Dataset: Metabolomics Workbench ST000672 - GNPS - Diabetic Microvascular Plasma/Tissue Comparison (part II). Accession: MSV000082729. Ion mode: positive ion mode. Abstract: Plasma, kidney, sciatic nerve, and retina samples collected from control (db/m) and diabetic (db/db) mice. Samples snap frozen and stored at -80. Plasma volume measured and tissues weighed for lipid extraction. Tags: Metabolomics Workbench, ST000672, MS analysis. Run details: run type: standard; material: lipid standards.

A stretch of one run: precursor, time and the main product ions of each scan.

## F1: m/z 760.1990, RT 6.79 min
strong (>30%): 355.070 371.101 760.200
medium (5-30%): 223.064 266.999 281.052 429.088
weak (<5%): 73.050 147.067 184.074 207.031 268.993 297.084 299.067 341.017 373.082 445.116 447.098 503.109

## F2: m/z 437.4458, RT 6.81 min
strong (>30%): 88.113 149.023 150.027 392.287
medium (5-30%): 167.032 168.042 256.964 279.161 280.166 350.339 377.186 377.204 385.301 402.332
weak (<5%): 57.071 59.065 71.086 102.129 107.089 113.137 210.200 261.147 262.150 376.914 391.271 420.310

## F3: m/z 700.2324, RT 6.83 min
strong (>30%): 355.071 371.105 445.115 580.531 602.517 700.227
medium (5-30%): 266.999 281.053 297.085 341.013 427.318 429.081 537.492 551.516
weak (<5%): 120.969 147.064 223.062 313.272 429.100 447.255 519.136 523.483 551.486 601.527 683.554 698.247

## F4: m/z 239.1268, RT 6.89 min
strong (>30%): 105.032 163.077
medium (5-30%): 59.052 77.040 84.084 89.062 89.112 89.124 105.039 117.095 128.033 137.075 138.102 152.073 160.998 180.971 180.987 197.092 197.142 221.085 223.124
weak (<5%): 57.038 88.113 127.047

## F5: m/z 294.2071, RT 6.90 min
strong (>30%): 113.951 161.094 174.007 203.105 221.117 277.176 294.206
medium (5-30%): 57.075 85.044 88.109 100.112 102.126 103.132 130.975 131.088 131.959 137.061 149.955 151.093 155.995 156.987 157.046 165.057 171.135 173.973 175.001 175.112 179.111 193.121 211.100 224.145 234.033 234.057 277.125 277.163 277.200

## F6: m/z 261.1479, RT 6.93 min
strong (>30%): 98.977 140.003 141.041 159.992
medium (5-30%): 54.992 99.982 140.983 141.009 141.057 159.001 159.034 159.985 160.034 200.974 201.059
weak (<5%): 101.025

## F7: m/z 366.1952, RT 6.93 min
strong (>30%): 279.095
medium (5-30%): 88.114 201.048
weak (<5%): 244.001

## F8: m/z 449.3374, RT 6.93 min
strong (>30%): 59.064 449.336
weak (<5%): 350.338

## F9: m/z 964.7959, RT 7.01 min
strong (>30%): 574.517 964.791
medium (5-30%): 413.266

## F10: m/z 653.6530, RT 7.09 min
strong (>30%): 102.128 535.528 536.530 653.650
medium (5-30%): 264.269 265.271 266.275 518.521 534.525 552.534 553.538 554.541
weak (<5%): 100.113 101.109 252.268 253.273 282.278 283.282 284.286 334.243 506.518 516.518 517.517

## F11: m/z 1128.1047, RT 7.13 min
strong (>30%): 574.516 575.519 576.523
weak (<5%): 1124.447

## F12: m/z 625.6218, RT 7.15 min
strong (>30%): 264.268 534.525 625.628
medium (5-30%): 74.098 552.529 552.546
weak (<5%): 73.077 88.116 252.264 282.279 516.519 538.309 538.546

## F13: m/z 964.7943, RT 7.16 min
strong (>30%): 574.517 964.796
medium (5-30%): 413.268

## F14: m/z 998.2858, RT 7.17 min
strong (>30%): 998.290
medium (5-30%): 281.051 341.019 355.070 371.102 429.090 445.121 503.109 963.253
weak (<5%): 147.066 207.032 221.086 223.064 266.999 297.084 415.038 519.141 577.127 593.157 725.160 741.198 947.221 995.106

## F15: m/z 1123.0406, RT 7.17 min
strong (>30%): 574.519 742.540 1063.468 1091.983
medium (5-30%): 575.502 575.521 1000.873 1003.357 1123.042

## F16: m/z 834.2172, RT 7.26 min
strong (>30%): 371.100 834.219
medium (5-30%): 281.050 341.017 355.070 429.088 445.121
weak (<5%): 207.032 223.064 265.019 267.000 297.082 299.064 373.080 415.035 447.098 503.105 519.139 731.441 773.466 774.479

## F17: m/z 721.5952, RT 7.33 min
strong (>30%): 580.538
medium (5-30%): 579.535

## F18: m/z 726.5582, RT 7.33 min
strong (>30%): 726.560
medium (5-30%): 579.542 683.519
weak (<5%): 59.064 148.035 335.125 336.128 413.266 414.262 456.319 580.522 580.542 585.538 585.555 603.566 685.437 724.248

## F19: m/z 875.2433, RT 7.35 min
strong (>30%): 875.251
medium (5-30%): 59.063 605.291 762.617 784.561 815.517
weak (<5%): 492.323 492.341 579.519 601.532 725.495 726.508 762.580 785.573

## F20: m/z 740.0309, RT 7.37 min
strong (>30%): 580.537 740.029
medium (5-30%): 526.178 556.495 557.515 579.528 579.554 586.227 680.494
weak (<5%): 59.064 446.193 543.158 544.205 556.514 579.508 681.505

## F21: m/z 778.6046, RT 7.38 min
strong (>30%): 579.532 778.606
medium (5-30%): 720.551 743.622
weak (<5%): 59.065 193.009 221.049 283.264 371.321 473.326 579.586 592.353 593.554 623.395 718.471 725.609 760.480 761.632 769.622 770.599 770.641 771.615 772.603

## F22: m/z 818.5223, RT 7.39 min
strong (>30%): 758.501 818.524
medium (5-30%): 445.200 715.459
weak (<5%): 432.219 488.242 492.346 506.254 776.498 784.579 785.570 796.535

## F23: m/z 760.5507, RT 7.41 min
strong (>30%): 760.547
medium (5-30%): 184.074 492.339 579.541
weak (<5%): 185.077 253.251 360.035 445.192 445.212 463.207 468.778 492.358 579.513 580.545 603.903 604.399 625.426 625.924 628.258 628.286 671.293 671.307 700.485 715.440 715.453 739.024 758.525

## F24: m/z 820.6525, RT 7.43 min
strong (>30%): 762.600
medium (5-30%): 184.073 820.653

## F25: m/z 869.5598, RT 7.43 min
strong (>30%): 784.583 869.559
medium (5-30%): 601.517 725.508
weak (<5%): 146.981 579.533

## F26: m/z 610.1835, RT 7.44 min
strong (>30%): 355.073 610.189
medium (5-30%): 221.086 266.998 281.051 400.986
weak (<5%): 73.051 147.072 283.259 326.974 341.015 371.097 415.028 415.049 489.049 577.127 608.242

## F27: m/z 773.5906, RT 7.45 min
strong (>30%): 762.595
medium (5-30%): 184.075 492.346 601.512 725.506 763.609 773.584
weak (<5%): 146.982 166.063 579.538 715.448 726.521 756.504

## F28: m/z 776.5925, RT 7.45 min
strong (>30%): 768.606 776.592
medium (5-30%): 579.535 579.559 591.354 709.544 716.463 725.512 725.542 767.625 769.607
weak (<5%): 146.981 184.075 439.274 445.202 445.225 446.199 498.352 579.506 580.536 585.508 585.535 585.564 601.512 601.532 602.505 716.428 725.486

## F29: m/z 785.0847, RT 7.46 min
strong (>30%): 601.514 602.515 725.509 726.512 785.083
medium (5-30%): 146.982 579.533 580.540
weak (<5%): 455.254 783.066

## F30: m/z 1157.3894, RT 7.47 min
strong (>30%): 784.577 1157.384
medium (5-30%): 725.504 768.619 785.588
weak (<5%): 146.989 579.528 579.541 601.517 709.541 767.604 769.616 869.559 1139.297 1150.789

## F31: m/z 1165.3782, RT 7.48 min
strong (>30%): 784.581 1165.381
medium (5-30%): 725.508 785.580
weak (<5%): 579.527 601.511 800.563 1161.640

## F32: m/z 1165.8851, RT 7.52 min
strong (>30%): 784.583 785.583 1165.881
medium (5-30%): 725.503 785.615
weak (<5%): 146.986 579.542 580.568 601.512 602.508 725.547 726.491 726.523 762.599 776.616 784.359 786.561 786.598 871.573 1135.649 1162.171

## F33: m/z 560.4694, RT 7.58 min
strong (>30%): 560.467
medium (5-30%): 291.999
weak (<5%): 100.116 231.982 543.394

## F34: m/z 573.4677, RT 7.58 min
strong (>30%): 538.489 573.470
medium (5-30%): 59.063 313.276 513.132
weak (<5%): 88.111 556.416 556.434

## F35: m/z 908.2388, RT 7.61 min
strong (>30%): 908.235
medium (5-30%): 297.092 341.015 355.073 371.094 371.107 429.087 445.120 784.582 813.375 848.522 848.560 848.577
weak (<5%): 147.065 267.001 281.053 326.960 445.131 673.193 732.671 774.610 784.603 785.603 786.584 804.240 847.162 860.564 873.420

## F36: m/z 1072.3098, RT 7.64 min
strong (>30%): 1072.306
medium (5-30%): 281.051 341.018 355.070 371.101 429.088 445.120 503.108 1037.268
weak (<5%): 207.031 221.084 223.064 266.999 297.081 415.037 519.138 577.126 593.152 799.183 815.211 1021.237

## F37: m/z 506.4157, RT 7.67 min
strong (>30%): 88.114 116.141
medium (5-30%): 116.109
weak (<5%): 100.114

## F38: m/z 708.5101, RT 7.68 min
strong (>30%): 663.453 708.512
medium (5-30%): 495.270 551.329 607.388
weak (<5%): 366.343 439.200 439.219 495.242 593.513 663.510 691.455

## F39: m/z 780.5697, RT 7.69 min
strong (>30%): 780.573
medium (5-30%): 118.122 744.466
weak (<5%): 118.142 389.244 390.226 463.280 475.334 492.332 595.535 719.477 745.597 745.625 745.658 762.619

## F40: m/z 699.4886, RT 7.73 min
strong (>30%): 699.493
medium (5-30%): 579.534 601.515
weak (<5%): 120.963 524.470 577.701 601.918 639.390
